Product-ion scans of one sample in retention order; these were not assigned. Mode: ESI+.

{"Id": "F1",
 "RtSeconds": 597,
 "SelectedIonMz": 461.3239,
 "moz": [143.0899, 145.0675, 154.0951, 156.9812, 163.0698, 164.1388, 165.0913, 174.0765, 179.1856, 185.1447, 205.1205, 232.1279, 251.1340, 345.1575, 347.3680, 363.3309, 393.2028, 414.3914, 416.2364, 416.2932, 419.2459, 421.3100, 427.3472, 428.3766, 442.3887, 444.3080, 459.3784, 461.3228],
 "RelativeIntensity": [6, 5, 6, 5, 6, 5, 6, 7, 7, 5, 5, 5, 5, 6, 5, 5, 5, 6, 6, 6, 8, 5, 6, 8, 12, 5, 6, 100]}

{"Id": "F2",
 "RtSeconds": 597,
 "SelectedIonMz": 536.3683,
 "moz": [109.0397, 135.0816, 138.0229, 147.0780, 151.0793, 175.1151, 192.0966, 203.1105, 211.1082, 215.1479, 219.1836, 240.2157, 243.0800, 246.1849, 265.9635, 272.1635, 285.2239, 295.1073, 327.0832, 453.2439, 453.3096, 490.3268, 491.3301, 493.3528, 493.5409, 495.3377, 534.4500, 536.3690],
 "RelativeIntensity": [7, 5, 6, 5, 5, 5, 5, 5, 5, 6, 5, 5, 5, 11, 7, 9, 6, 5, 5, 5, 8, 44, 15, 7, 5, 5, 6, 100]}

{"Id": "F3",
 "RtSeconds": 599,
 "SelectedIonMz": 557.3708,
 "moz": [125.1179, 163.0752, 167.0890, 175.1391, 191.1000, 193.1354, 206.1566, 207.1720, 241.0426, 243.1456, 257.1455, 359.2280, 413.3315, 420.8943, 423.2940, 437.3234, 466.5194, 471.3065, 516.3575, 518.2357, 518.3716, 541.4005, 554.3593, 554.8671, 555.2717, 555.3608, 555.4596, 557.3708],
 "RelativeIntensity": [9, 8, 8, 9, 9, 10, 8, 8, 8, 9, 8, 9, 7, 10, 7, 8, 8, 7, 8, 7, 9, 7, 13, 10, 8, 10, 9, 100]}

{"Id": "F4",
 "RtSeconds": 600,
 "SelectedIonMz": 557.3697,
 "moz": [104.9991, 127.0143, 147.1214, 149.0609, 161.0610, 162.1386, 173.0222, 189.1297, 221.1321, 236.1773, 240.9502, 245.1192, 259.1719, 292.1340, 295.2747, 330.2467, 403.2870, 429.1675, 488.3383, 506.2599, 537.3465, 539.4380, 554.3745, 554.4874, 555.3286, 555.3715, 555.4415, 557.3690],
 "RelativeIntensity": [8, 11, 9, 8, 11, 9, 16, 8, 9, 9, 10, 8, 8, 10, 10, 8, 9, 9, 8, 8, 13, 12, 13, 9, 12, 10, 14, 100]}

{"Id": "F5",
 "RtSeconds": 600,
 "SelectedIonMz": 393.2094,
 "moz": [97.0998, 137.1360, 144.1056, 149.0235, 151.1502, 158.1125, 172.1157, 191.0115, 193.0907, 219.1335, 226.9517, 227.1826, 292.2769, 321.3077, 325.1678, 326.9571, 327.9401, 346.2858, 349.2773, 353.2184, 355.2566, 375.3262, 377.3141, 377.4108, 390.7587, 391.1815, 391.3375, 393.2125],
 "RelativeIntensity": [7, 7, 6, 8, 10, 6, 8, 9, 9, 6, 7, 8, 9, 6, 9, 6, 6, 6, 7, 6, 7, 13, 7, 7, 7, 6, 9, 100]}

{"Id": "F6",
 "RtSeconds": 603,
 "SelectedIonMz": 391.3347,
 "moz": [107.0848, 150.1315, 157.1069, 158.9641, 183.1123, 195.0612, 195.1187, 196.1215, 197.1460, 204.0584, 225.0398, 247.2449, 252.8771, 269.0011, 279.1678, 321.3857, 323.1860, 331.1833, 343.7166, 350.2771, 375.3261, 376.3321, 389.1778, 389.2409, 389.2690, 389.3366, 389.3826, 391.3319],
 "RelativeIntensity": [18, 20, 15, 14, 15, 14, 14, 16, 19, 17, 16, 14, 14, 14, 17, 19, 18, 15, 17, 17, 31, 17, 31, 34, 21, 45, 16, 100]}

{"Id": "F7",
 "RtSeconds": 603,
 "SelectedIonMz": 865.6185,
 "moz": [122.1087, 158.9716, 167.0832, 183.0520, 226.9479, 254.9730, 265.9648, 277.1356, 291.1854, 294.9426, 351.2311, 354.2807, 373.1891, 391.0098, 404.2539, 419.2002, 448.3676, 461.3531, 465.2635, 466.5477, 481.3306, 523.3467, 544.2912, 555.2645, 557.8463, 652.1915, 861.7140, 865.6141],
 "RelativeIntensity": [10, 7, 9, 9, 19, 10, 8, 9, 7, 11, 9, 9, 8, 8, 8, 8, 9, 9, 8, 8, 8, 7, 8, 7, 8, 9, 8, 100]}

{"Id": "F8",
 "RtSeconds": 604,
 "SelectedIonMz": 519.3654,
 "moz": [107.9390, 119.0845, 160.1177, 188.1045, 200.8676, 216.1360, 226.9587, 227.2001, 250.1853, 265.1898, 282.0565, 301.2224, 313.1737, 315.1946, 344.2516, 363.2103, 364.2144, 405.2267, 417.2898, 448.3210, 449.2890, 463.3340, 476.3376, 481.3206, 485.3580, 496.8076, 517.2429, 517.3711],
 "RelativeIntensity": [35, 38, 30, 40, 30, 33, 47, 33, 37, 35, 28, 32, 29, 33, 30, 48, 34, 38, 28, 34, 30, 41, 31, 51, 37, 29, 48, 100]}

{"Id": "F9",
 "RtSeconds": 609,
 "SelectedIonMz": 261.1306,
 "moz": [101.9586, 111.0348, 117.1145, 119.9872, 120.0853, 123.1132, 229.1505, 244.7790, 259.1019, 259.1614, 261.1300],
 "RelativeIntensity": [5, 5, 5, 7, 6, 5, 5, 6, 6, 10, 100]}

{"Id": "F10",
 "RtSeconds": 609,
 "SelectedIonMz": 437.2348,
 "moz": [149.0240, 157.1078, 160.1225, 184.8866, 205.1567, 237.1898, 269.2455, 273.0561, 288.9247, 300.9907, 333.1085, 341.2342, 357.3128, 359.1054, 369.1635, 374.0156, 384.3295, 393.2789, 394.2937, 395.3138, 399.7810, 419.3748, 420.3412, 421.3494, 434.2842, 434.7449, 435.2835, 437.2342],
 "RelativeIntensity": [8, 9, 9, 9, 10, 7, 7, 8, 8, 7, 9, 8, 10, 7, 7, 9, 7, 8, 7, 9, 8, 8, 7, 7, 8, 10, 14, 100]}

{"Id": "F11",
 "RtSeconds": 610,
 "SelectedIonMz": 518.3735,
 "moz": [158.9655, 177.0658, 203.1722, 223.0648, 226.9526, 243.9485, 248.1966, 249.0674, 267.1763, 275.2074, 281.0453, 299.0572, 301.0804, 305.1317, 306.1329, 361.1917, 362.1928, 397.2190, 417.2510, 417.2915, 418.2595, 446.3305, 448.3205, 471.9305, 473.3176, 474.3231, 475.3343, 518.3735],
 "RelativeIntensity": [13, 11, 9, 19, 15, 9, 10, 13, 9, 11, 15, 11, 11, 63, 16, 70, 13, 9, 24, 13, 13, 9, 19, 11, 100, 62, 12, 17]}

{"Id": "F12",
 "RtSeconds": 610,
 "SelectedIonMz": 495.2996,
 "moz": [96.0473, 189.0221, 226.9489, 234.1881, 243.2464, 243.9265, 246.1864, 259.1695, 270.3119, 282.1794, 290.1669, 307.1316, 350.2464, 378.0125, 424.3639, 431.3449, 432.3870, 452.3513, 453.3561, 455.3265, 465.2408, 475.3337, 475.7156, 492.3591, 492.5466, 493.3160, 493.5513, 495.2983],
 "RelativeIntensity": [1, 1, 3, 1, 1, 1, 2, 1, 1, 1, 1, 1, 1, 1, 1, 1, 1, 4, 1, 1, 1, 1, 1, 1, 1, 2, 1, 100]}

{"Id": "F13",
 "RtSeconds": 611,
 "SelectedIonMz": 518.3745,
 "moz": [130.1618, 135.1087, 184.8841, 221.1193, 235.1012, 241.1901, 249.0676, 281.0508, 305.1260, 307.1421, 361.1924, 362.2000, 413.2601, 417.2533, 448.3238, 449.3656, 463.2515, 473.3143, 474.3212, 475.0995, 475.3226, 486.3025, 503.3120, 515.3677, 516.3135, 516.3585, 516.5092, 518.3682],
 "RelativeIntensity": [11, 15, 12, 11, 11, 11, 15, 11, 42, 11, 71, 18, 15, 23, 17, 11, 12, 100, 49, 12, 16, 14, 11, 18, 11, 12, 13, 22]}

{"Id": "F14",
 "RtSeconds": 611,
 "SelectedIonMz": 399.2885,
 "moz": [107.0845, 120.0961, 129.9866, 133.1017, 149.0943, 157.0602, 181.1023, 189.0909, 190.0915, 191.1063, 231.0851, 255.1249, 265.9674, 352.1743, 367.2997, 381.3094, 382.3228, 396.3189, 397.2265, 399.2883],
 "RelativeIntensity": [6, 4, 5, 4, 4, 4, 4, 100, 7, 4, 5, 4, 5, 5, 5, 7, 4, 4, 5, 67]}

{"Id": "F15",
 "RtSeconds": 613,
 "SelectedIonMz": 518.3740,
 "moz": [130.1549, 133.1044, 163.1127, 199.0724, 217.1436, 222.1894, 226.9463, 270.3164, 315.1983, 343.2299, 351.2424, 361.1907, 380.9594, 382.1877, 415.3268, 437.2927, 451.3740, 453.1838, 473.3087, 474.3171, 475.3205, 477.3067, 481.3799, 498.4279, 503.2930, 515.3325, 516.3150, 518.3795],
 "RelativeIntensity": [31, 44, 42, 29, 34, 35, 52, 32, 37, 32, 30, 31, 34, 33, 35, 31, 100, 34, 76, 41, 42, 44, 32, 36, 38, 36, 35, 49]}

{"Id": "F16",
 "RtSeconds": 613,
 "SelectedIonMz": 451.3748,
 "moz": [133.9736, 147.0634, 149.0301, 154.9681, 177.1112, 202.1190, 215.0175, 226.0741, 232.1246, 238.9096, 240.2679, 243.9398, 311.2192, 337.1234, 337.8544, 379.3070, 382.2269, 383.1844, 407.3345, 408.2489, 411.2779, 413.2683, 414.2590, 433.0922, 448.3133, 448.3774, 449.3297, 451.3763],
 "RelativeIntensity": [5, 5, 6, 7, 5, 6, 5, 7, 6, 5, 6, 5, 5, 5, 5, 5, 5, 6, 5, 5, 5, 33, 13, 5, 5, 5, 6, 100]}

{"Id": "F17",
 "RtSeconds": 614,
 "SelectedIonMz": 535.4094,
 "moz": [135.0861, 215.0614, 233.1504, 260.1400, 279.1697, 279.2223, 280.1774, 281.1719, 299.1680, 319.2315, 326.1909, 375.2104, 381.8185, 451.3145, 453.3536, 467.3587, 469.3314, 470.3290, 479.3698, 490.3315, 491.3333, 495.2429, 532.3652, 532.4358, 533.3187, 533.3643, 533.4164, 535.4083],
 "RelativeIntensity": [12, 14, 13, 13, 100, 14, 23, 12, 12, 14, 12, 13, 12, 14, 14, 15, 30, 16, 15, 59, 18, 13, 35, 14, 20, 13, 12, 81]}

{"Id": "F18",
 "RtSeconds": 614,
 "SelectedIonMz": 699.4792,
 "moz": [173.1378, 199.1119, 205.0689, 226.9491, 252.8806, 287.1301, 301.0812, 316.1035, 318.1729, 362.9222, 385.2087, 385.9471, 389.0768, 419.2618, 430.9070, 463.2838, 503.3267, 527.4020, 531.2106, 613.4411, 613.5326, 614.4563, 615.4510, 634.8788, 675.4511, 696.1071, 697.4990, 699.4799],
 "RelativeIntensity": [8, 9, 10, 29, 8, 9, 9, 9, 9, 12, 8, 8, 9, 8, 16, 9, 13, 23, 8, 32, 8, 11, 8, 9, 9, 21, 9, 100]}

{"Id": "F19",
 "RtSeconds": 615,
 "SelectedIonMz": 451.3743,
 "moz": [163.1456, 193.0792, 194.0814, 195.0723, 232.1666, 289.2482, 290.2466, 291.2531, 296.2253, 337.1265, 348.6885, 349.1866, 359.2415, 406.3728, 413.2640, 413.3289, 413.3730, 419.2530, 434.3391, 435.3437, 436.3691, 448.3560, 448.3701, 449.1875, 449.2810, 449.3423, 449.7292, 451.3752],
 "RelativeIntensity": [3, 3, 3, 3, 3, 6, 6, 4, 3, 4, 3, 3, 3, 5, 10, 5, 4, 4, 11, 4, 4, 7, 4, 5, 6, 5, 3, 100]}

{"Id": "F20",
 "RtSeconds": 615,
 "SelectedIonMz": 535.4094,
 "moz": [215.0665, 240.0979, 254.1506, 265.2144, 273.1649, 279.1728, 280.1747, 281.1819, 294.1263, 313.2642, 327.2370, 328.1952, 449.2230, 451.3126, 453.3317, 453.7870, 469.3293, 470.3378, 490.3279, 490.4035, 491.3253, 492.3394, 503.1028, 508.3472, 532.4344, 533.2410, 533.3604, 535.4041],
 "RelativeIntensity": [7, 5, 5, 5, 5, 100, 27, 6, 5, 5, 5, 5, 5, 8, 5, 5, 10, 5, 21, 6, 14, 6, 5, 5, 7, 5, 7, 43]}

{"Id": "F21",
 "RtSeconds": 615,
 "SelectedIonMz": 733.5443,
 "moz": [167.1011, 177.0924, 179.0733, 195.0973, 201.1129, 217.1032, 219.0947, 243.9363, 279.1166, 294.1194, 307.1566, 309.1301, 332.9962, 335.1528, 343.2289, 346.2665, 357.2379, 434.3098, 460.9127, 465.2117, 465.2632, 495.5840, 524.3392, 538.2866, 669.4233, 731.4231, 731.4990, 733.5445],
 "RelativeIntensity": [10, 10, 12, 9, 12, 18, 11, 10, 10, 10, 11, 12, 10, 10, 10, 9, 10, 9, 10, 11, 9, 9, 10, 11, 10, 12, 13, 100]}

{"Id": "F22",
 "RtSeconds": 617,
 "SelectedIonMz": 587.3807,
 "moz": [135.0837, 149.1385, 155.1117, 158.9666, 161.0583, 173.0806, 175.1016, 210.2241, 247.1668, 253.9923, 304.2970, 312.9942, 405.2709, 419.1189, 447.2393, 448.3551, 453.3257, 468.3528, 529.4781, 548.3756, 550.3450, 570.1374, 584.3610, 584.4608, 584.8938, 585.3834, 585.4460, 587.3806],
 "RelativeIntensity": [8, 6, 7, 7, 9, 10, 10, 7, 8, 8, 7, 7, 8, 12, 8, 7, 6, 13, 7, 7, 14, 7, 15, 7, 7, 7, 8, 100]}

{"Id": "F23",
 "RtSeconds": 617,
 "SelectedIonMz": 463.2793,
 "moz": [111.1293, 131.0828, 156.9859, 165.0880, 171.1145, 174.1471, 177.0899, 199.1089, 219.0919, 226.9460, 227.9537, 229.0606, 242.2798, 283.1939, 286.9466, 302.9414, 385.2318, 416.3940, 419.3124, 423.3239, 424.3206, 427.3590, 432.3799, 445.3645, 447.2140, 461.3153, 461.3569, 461.4046],
 "RelativeIntensity": [32, 34, 32, 47, 29, 33, 31, 28, 29, 30, 29, 31, 53, 30, 37, 31, 31, 44, 31, 100, 62, 47, 34, 35, 29, 48, 52, 29]}

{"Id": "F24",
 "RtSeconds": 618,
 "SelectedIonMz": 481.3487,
 "moz": [144.0791, 181.0492, 202.1782, 223.0711, 225.1085, 229.1569, 245.0191, 249.1383, 272.9730, 274.2382, 292.2423, 301.2570, 305.1792, 306.0697, 333.2070, 349.1868, 352.8701, 373.2161, 436.4316, 437.2134, 440.3220, 441.2982, 477.3502, 478.3354, 478.7944, 479.3456, 479.4108, 481.3494],
 "RelativeIntensity": [1, 1, 1, 1, 1, 1, 1, 1, 1, 1, 1, 1, 1, 1, 1, 1, 1, 1, 1, 1, 1, 1, 1, 1, 1, 3, 1, 100]}

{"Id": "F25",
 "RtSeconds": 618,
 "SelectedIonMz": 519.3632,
 "moz": [140.9838, 159.1322, 162.9120, 195.1001, 199.1313, 201.1666, 203.1782, 209.0859, 210.1143, 217.0760, 238.1964, 263.1300, 270.3152, 299.2434, 383.2697, 434.3412, 443.7407, 448.3279, 454.3033, 455.3112, 472.3109, 477.3022, 485.3127, 485.7905, 517.2477, 517.3789, 517.4230, 519.3646],
 "RelativeIntensity": [10, 10, 10, 11, 12, 10, 10, 10, 13, 10, 10, 55, 27, 11, 10, 10, 10, 14, 15, 14, 14, 12, 11, 14, 17, 30, 12, 100]}

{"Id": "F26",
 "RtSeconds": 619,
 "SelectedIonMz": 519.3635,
 "moz": [177.1221, 187.0531, 189.1271, 241.1426, 263.1264, 264.1277, 270.3147, 272.1997, 293.2099, 298.1849, 305.0722, 313.3365, 432.3265, 448.3139, 453.3286, 455.3210, 456.3095, 473.3199, 473.3946, 476.3388, 488.3383, 503.3187, 516.2755, 516.4067, 516.4722, 517.3689, 517.4471, 519.3623],
 "RelativeIntensity": [18, 15, 14, 16, 38, 23, 35, 14, 14, 14, 15, 14, 14, 23, 17, 21, 16, 21, 14, 14, 16, 16, 14, 15, 19, 45, 13, 100]}

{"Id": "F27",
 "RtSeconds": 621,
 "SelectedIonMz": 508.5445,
 "moz": [173.0858, 193.0837, 200.1976, 244.1207, 256.2635, 284.2921, 306.8999, 341.1219, 345.3207, 363.1229, 371.1627, 372.9561, 427.2822, 438.2380, 441.2885, 459.4121, 463.2586, 465.3329, 465.5570, 467.3440, 472.7372, 484.9286, 485.4677, 503.3236, 505.3385, 505.8625, 506.3530, 508.5471],
 "RelativeIntensity": [2, 2, 3, 2, 3, 3, 3, 2, 2, 2, 2, 2, 3, 4, 3, 2, 3, 3, 2, 3, 2, 3, 2, 3, 4, 3, 8, 100]}

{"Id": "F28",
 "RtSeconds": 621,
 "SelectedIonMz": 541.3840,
 "moz": [120.0009, 149.0945, 169.0830, 254.1390, 259.1371, 259.1668, 261.1815, 270.9932, 296.2950, 305.2105, 306.2105, 307.2137, 341.1476, 369.0926, 407.0085, 459.9539, 471.3625, 475.3540, 508.3169, 508.5432, 515.3134, 517.3118, 521.8702, 538.3529, 538.3807, 539.3174, 539.3754, 541.3866],
 "RelativeIntensity": [8, 13, 9, 9, 11, 14, 10, 10, 9, 36, 19, 11, 9, 9, 9, 10, 11, 9, 9, 10, 9, 9, 9, 10, 19, 17, 32, 100]}

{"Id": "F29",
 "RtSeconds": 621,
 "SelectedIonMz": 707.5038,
 "moz": [58.9574, 129.9942, 163.1158, 200.1470, 221.0822, 234.0634, 259.1820, 263.1404, 267.1125, 281.1326, 305.1803, 308.1561, 311.1455, 335.1542, 335.1870, 360.8022, 435.2824, 447.2688, 481.3684, 514.4736, 583.3573, 607.3911, 704.4247, 704.4807, 704.8113, 705.4347, 705.4828, 707.5083],
 "RelativeIntensity": [13, 10, 20, 10, 10, 10, 12, 10, 15, 14, 11, 12, 13, 10, 11, 10, 13, 20, 13, 12, 10, 14, 15, 16, 11, 14, 29, 100]}

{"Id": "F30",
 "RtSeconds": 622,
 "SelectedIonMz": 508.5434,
 "moz": [193.0880, 229.1242, 238.9024, 239.9659, 254.1481, 256.2626, 257.2625, 284.2944, 298.1813, 305.2563, 306.8944, 307.7679, 311.1317, 318.7804, 338.3340, 395.3507, 438.2384, 446.3273, 446.4996, 465.2429, 467.3516, 469.3267, 485.3677, 505.3375, 506.3355, 506.3637, 506.5653, 508.5468],
 "RelativeIntensity": [2, 3, 2, 2, 2, 11, 4, 6, 3, 2, 4, 3, 3, 2, 2, 3, 3, 3, 2, 2, 7, 2, 4, 5, 5, 5, 2, 100]}

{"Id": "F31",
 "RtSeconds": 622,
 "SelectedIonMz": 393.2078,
 "moz": [138.1492, 143.0756, 149.0245, 153.0988, 167.0346, 167.1169, 184.1227, 207.1305, 215.1751, 231.0075, 243.1016, 243.9431, 272.2520, 291.1486, 325.0135, 326.0727, 349.1838, 365.2221, 371.1285, 372.8094, 377.2601, 391.2103, 391.3169, 393.2095],
 "RelativeIntensity": [7, 7, 7, 7, 6, 6, 5, 6, 6, 6, 6, 6, 5, 6, 5, 8, 7, 7, 6, 9, 5, 5, 7, 100]}

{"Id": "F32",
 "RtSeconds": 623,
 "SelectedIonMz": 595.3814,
 "moz": [109.1104, 146.0494, 151.1160, 184.8930, 201.0767, 242.1780, 255.1228, 285.1465, 315.0999, 337.2261, 341.2091, 342.2027, 359.2650, 370.2474, 375.2338, 384.2099, 505.3516, 506.3406, 525.2921, 526.2907, 532.3261, 537.5911, 547.2720, 592.3971, 592.5955, 593.3495, 593.3989, 595.3822],
 "RelativeIntensity": [9, 13, 9, 9, 11, 9, 12, 10, 9, 9, 17, 8, 8, 10, 9, 9, 9, 9, 35, 10, 12, 9, 9, 12, 10, 10, 9, 100]}

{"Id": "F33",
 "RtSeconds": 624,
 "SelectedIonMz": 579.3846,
 "moz": [129.0565, 157.0984, 165.0578, 169.0802, 193.0466, 197.9822, 203.1474, 214.1489, 289.1625, 299.2234, 306.8960, 322.2124, 378.9084, 411.1734, 430.9255, 442.8677, 447.8994, 448.0948, 467.2667, 469.3121, 476.7861, 495.3285, 513.3723, 527.7544, 535.3652, 546.3602, 577.3952, 579.3873],
 "RelativeIntensity": [7, 10, 8, 8, 8, 9, 9, 7, 8, 23, 8, 8, 9, 8, 8, 11, 9, 8, 8, 8, 10, 8, 8, 8, 7, 8, 21, 100]}

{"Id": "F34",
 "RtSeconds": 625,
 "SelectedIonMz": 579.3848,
 "moz": [107.0890, 226.9474, 254.2872, 255.2368, 263.2073, 264.9243, 277.0661, 292.2050, 300.2391, 306.8989, 308.1550, 319.1850, 319.2383, 340.3458, 366.1652, 372.2903, 383.2581, 425.1695, 441.2628, 444.0384, 459.3978, 492.5371, 536.3683, 541.3405, 550.6044, 576.8865, 577.3818, 579.3873],
 "RelativeIntensity": [8, 12, 9, 8, 8, 8, 8, 9, 8, 9, 8, 9, 9, 8, 10, 10, 10, 8, 8, 11, 9, 8, 8, 9, 8, 16, 19, 100]}

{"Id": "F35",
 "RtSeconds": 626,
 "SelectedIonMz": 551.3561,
 "moz": [93.0718, 148.9903, 156.0772, 171.0780, 173.0748, 200.1548, 215.1659, 247.1887, 275.1320, 310.3175, 318.1973, 329.2381, 331.2341, 464.3241, 477.2632, 481.2572, 506.3756, 508.3432, 508.5457, 509.5552, 509.7214, 548.3732, 549.1346, 549.3187, 549.3816, 549.4285, 549.4920, 551.3511],
 "RelativeIntensity": [7, 7, 7, 10, 7, 8, 8, 7, 8, 8, 7, 7, 8, 7, 7, 16, 8, 7, 34, 12, 8, 13, 7, 11, 12, 9, 8, 100]}

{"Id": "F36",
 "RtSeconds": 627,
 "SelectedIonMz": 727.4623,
 "moz": [109.1017, 123.1155, 149.0581, 217.1065, 226.9527, 252.8797, 259.9727, 283.1065, 283.1467, 293.1408, 313.2826, 330.2495, 362.9317, 404.9901, 425.3455, 430.9160, 451.3087, 453.9503, 469.2330, 479.3079, 520.3735, 552.3702, 592.8167, 685.4329, 687.1356, 725.4850, 725.5435, 727.4592],
 "RelativeIntensity": [10, 9, 10, 11, 17, 10, 11, 9, 11, 10, 10, 12, 10, 10, 9, 9, 10, 11, 9, 10, 12, 9, 12, 25, 9, 19, 17, 100]}

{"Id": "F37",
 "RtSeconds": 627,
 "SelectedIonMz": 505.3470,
 "moz": [109.1017, 172.0056, 175.9951, 186.1853, 187.0606, 196.1213, 247.1352, 256.2596, 256.3122, 268.1693, 284.2916, 285.2936, 299.0642, 326.3305, 371.1649, 373.2388, 391.2496, 415.3466, 434.3263, 437.2358, 451.2326, 459.2274, 463.3779, 472.3459, 485.3575, 486.1147, 503.3694, 505.3494],
 "RelativeIntensity": [11, 10, 9, 9, 10, 10, 11, 28, 10, 10, 11, 9, 9, 11, 13, 11, 9, 9, 10, 18, 11, 9, 14, 9, 12, 11, 24, 100]}

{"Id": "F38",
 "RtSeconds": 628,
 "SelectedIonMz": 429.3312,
 "moz": [55.9232, 109.1059, 121.0227, 145.1014, 158.9630, 182.1028, 201.0170, 226.9501, 227.9565, 283.1669, 291.1106, 291.9157, 296.9449, 299.1504, 311.2976, 315.1521, 347.1039, 347.2410, 357.0048, 368.2303, 390.3013, 397.2432, 410.3859, 415.2495, 426.2571, 427.2322, 427.2827, 429.3325],
 "RelativeIntensity": [5, 5, 4, 10, 5, 5, 4, 45, 5, 7, 6, 5, 5, 5, 5, 5, 5, 5, 5, 6, 5, 5, 6, 7, 7, 5, 24, 100]}

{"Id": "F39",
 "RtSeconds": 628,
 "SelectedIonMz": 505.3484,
 "moz": [127.0746, 161.0931, 184.8885, 203.1781, 205.0834, 226.0737, 248.1436, 256.2651, 256.3027, 268.3096, 284.2893, 285.2870, 304.9914, 305.1707, 312.3290, 369.9594, 372.1634, 382.2068, 419.3625, 437.2343, 438.1624, 457.2838, 459.3735, 463.0469, 502.3651, 503.2858, 503.3700, 505.3496],
 "RelativeIntensity": [7, 9, 10, 9, 20, 7, 9, 18, 8, 8, 18, 7, 8, 19, 8, 7, 12, 9, 7, 10, 7, 7, 8, 9, 7, 15, 44, 100]}

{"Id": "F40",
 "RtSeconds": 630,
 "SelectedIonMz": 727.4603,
 "moz": [121.0658, 145.1055, 163.1177, 173.0982, 219.1300, 226.9501, 242.1712, 243.9380, 258.1601, 260.9426, 285.1593, 289.2159, 301.1774, 361.2754, 393.3069, 417.2631, 434.8989, 450.8102, 524.8291, 541.3888, 570.3602, 653.4368, 657.3687, 680.5068, 685.4303, 723.4610, 725.5303, 727.4576],
 "RelativeIntensity": [10, 14, 10, 10, 9, 14, 11, 13, 11, 12, 11, 10, 10, 11, 9, 9, 9, 9, 16, 11, 9, 10, 14, 16, 15, 12, 11, 100]}

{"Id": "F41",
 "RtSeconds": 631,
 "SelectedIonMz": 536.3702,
 "moz": [177.8876, 226.9522, 237.1870, 257.1487, 265.9598, 279.1711, 280.1751, 281.1814, 451.3147, 452.3113, 462.3321, 469.3244, 471.3360, 490.3306, 491.3125, 492.3092, 493.3210, 533.3680, 534.3926, 536.3693],
 "RelativeIntensity": [3, 3, 3, 6, 4, 80, 16, 5, 13, 8, 6, 7, 5, 21, 12, 4, 4, 6, 4, 100]}

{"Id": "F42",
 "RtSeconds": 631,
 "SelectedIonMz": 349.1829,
 "moz": [175.9582, 236.1034, 264.9305, 273.2109, 309.0811, 331.3279, 347.0778, 347.1260, 347.1839, 347.2946, 349.1835],
 "RelativeIntensity": [5, 5, 5, 5, 6, 5, 6, 11, 7, 5, 100]}

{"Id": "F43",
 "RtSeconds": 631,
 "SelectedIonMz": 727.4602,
 "moz": [133.0918, 158.0196, 161.1313, 188.0307, 217.1065, 226.9511, 239.1584, 245.1592, 273.1879, 289.1752, 321.1679, 372.9391, 390.0934, 431.9121, 432.1685, 451.3172, 453.3274, 463.3380, 507.3069, 529.3519, 589.3095, 641.3870, 654.2762, 659.4525, 684.4678, 701.2067, 725.5127, 727.4550],
 "RelativeIntensity": [11, 9, 10, 10, 19, 19, 11, 11, 9, 9, 14, 10, 9, 11, 10, 12, 15, 10, 9, 10, 9, 10, 9, 9, 9, 10, 9, 100]}

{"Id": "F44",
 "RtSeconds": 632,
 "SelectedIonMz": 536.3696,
 "moz": [121.1039, 161.1312, 165.1390, 229.0812, 243.1108, 257.1499, 265.9629, 267.1532, 270.3175, 275.1645, 279.1707, 332.1431, 427.2926, 451.3112, 469.3237, 471.3581, 471.7870, 473.2109, 488.3314, 490.3277, 491.3235, 492.3239, 493.3306, 508.5459, 523.5052, 533.4619, 534.4175, 536.3690],
 "RelativeIntensity": [8, 8, 7, 7, 7, 9, 13, 7, 7, 8, 27, 8, 7, 24, 8, 7, 7, 8, 8, 36, 21, 15, 9, 8, 8, 11, 7, 100]}

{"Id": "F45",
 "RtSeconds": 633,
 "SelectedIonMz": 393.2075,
 "moz": [95.0846, 117.0714, 133.1041, 149.0248, 149.0969, 159.1144, 163.1124, 167.0349, 167.1781, 197.1368, 220.7646, 257.1920, 313.1626, 329.2303, 335.8961, 345.2413, 376.1003, 390.2542, 390.3485, 391.1082, 391.1548, 391.1892, 391.2337, 391.2747, 391.3114, 391.3439, 391.3593, 393.2101],
 "RelativeIntensity": [6, 7, 6, 9, 7, 7, 10, 7, 7, 7, 11, 7, 10, 7, 7, 8, 7, 7, 6, 7, 7, 11, 6, 11, 8, 8, 10, 100]}

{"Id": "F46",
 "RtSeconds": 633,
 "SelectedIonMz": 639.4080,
 "moz": [123.1221, 130.1592, 151.1301, 187.1394, 235.1655, 240.0114, 259.1326, 262.9196, 275.2368, 283.2625, 284.2601, 305.2100, 325.1883, 339.2192, 340.2167, 343.1592, 353.1275, 432.9198, 433.3520, 458.9962, 509.3926, 568.3086, 569.3112, 629.3991, 636.4296, 637.4293, 637.5187, 639.4075],
 "RelativeIntensity": [9, 8, 9, 9, 8, 8, 9, 8, 9, 17, 9, 10, 9, 8, 9, 8, 8, 10, 8, 9, 9, 8, 18, 8, 11, 11, 11, 100]}

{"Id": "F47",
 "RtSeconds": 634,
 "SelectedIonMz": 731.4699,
 "moz": [135.0440, 155.0346, 158.9613, 198.0570, 208.0711, 217.1040, 226.9550, 263.1260, 275.1634, 320.1983, 331.2215, 347.1849, 361.1982, 362.1938, 389.0796, 405.2293, 417.2598, 418.2628, 430.9155, 627.4214, 641.4095, 645.4330, 697.4592, 713.4433, 727.4514, 728.4640, 729.4723, 731.4666],
 "RelativeIntensity": [6, 5, 8, 5, 5, 18, 14, 9, 7, 5, 10, 5, 28, 16, 5, 8, 74, 12, 5, 10, 6, 5, 5, 6, 11, 12, 7, 100]}

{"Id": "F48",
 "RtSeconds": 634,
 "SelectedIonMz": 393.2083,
 "moz": [107.9698, 120.9831, 121.1002, 125.1038, 149.0231, 150.0264, 157.1052, 158.9738, 163.1403, 173.1268, 184.8923, 191.0328, 205.1680, 239.0874, 242.9208, 254.9693, 255.1314, 307.1667, 309.6967, 315.1552, 328.1768, 374.3464, 391.1193, 391.2101, 391.3158, 393.2073],
 "RelativeIntensity": [6, 5, 5, 7, 6, 5, 5, 7, 6, 4, 6, 7, 5, 6, 5, 5, 7, 5, 6, 9, 5, 5, 5, 8, 9, 100]}

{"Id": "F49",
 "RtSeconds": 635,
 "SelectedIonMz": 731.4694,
 "moz": [217.1039, 226.9518, 267.1667, 275.1680, 277.0957, 279.0966, 294.9389, 333.2059, 335.1841, 336.1954, 361.1969, 362.2015, 417.2623, 418.2626, 529.3455, 561.3386, 615.3930, 629.4344, 699.4530, 713.4645, 714.4711, 727.4585, 727.5183, 728.4154, 728.4636, 728.5433, 729.4741, 731.4698],
 "RelativeIntensity": [5, 8, 3, 4, 3, 3, 4, 7, 4, 3, 34, 13, 15, 3, 4, 4, 4, 4, 3, 4, 3, 11, 4, 4, 14, 4, 8, 100]}

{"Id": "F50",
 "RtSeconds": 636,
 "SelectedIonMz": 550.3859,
 "moz": [191.1788, 194.0869, 215.0782, 219.1741, 220.0883, 227.0650, 230.0390, 234.0928, 260.1642, 279.1664, 286.1818, 327.2838, 385.1845, 391.2378, 425.3537, 481.2570, 506.3213, 508.3382, 508.4099, 508.5451, 509.5007, 509.5533, 511.2944, 527.1404, 547.1448, 547.3035, 548.8590, 550.3868],
 "RelativeIntensity": [4, 4, 4, 4, 5, 5, 15, 4, 5, 4, 7, 4, 4, 6, 4, 17, 4, 27, 5, 28, 4, 4, 5, 4, 4, 6, 5, 100]}

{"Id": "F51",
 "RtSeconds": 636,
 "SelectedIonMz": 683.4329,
 "moz": [145.0969, 153.0935, 153.1304, 173.0878, 223.0620, 275.1614, 309.0763, 309.2910, 310.2085, 355.1198, 405.1182, 419.0125, 430.9201, 505.3860, 515.3112, 533.3581, 550.7486, 613.3295, 615.5292, 616.4318, 620.4064, 634.1709, 680.5826, 681.4221, 681.4490, 681.4701, 681.4846, 683.4337],
 "RelativeIntensity": [11, 10, 10, 11, 13, 9, 9, 11, 10, 10, 11, 8, 8, 8, 16, 8, 9, 11, 10, 10, 10, 9, 9, 10, 11, 10, 15, 100]}

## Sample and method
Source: Cyanobacteria
Instrument: maXis
Study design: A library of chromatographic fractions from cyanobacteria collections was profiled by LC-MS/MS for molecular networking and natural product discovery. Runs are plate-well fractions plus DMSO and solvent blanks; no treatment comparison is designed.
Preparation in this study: Cyanobacterial extracts fractionated in 96-well plates, analyzed by LC-ESI-qToF MS/MS on a maXis instrument.
Method: LC-ESI-qToF MS/MS, maXis
Dataset: Cyanobacteria
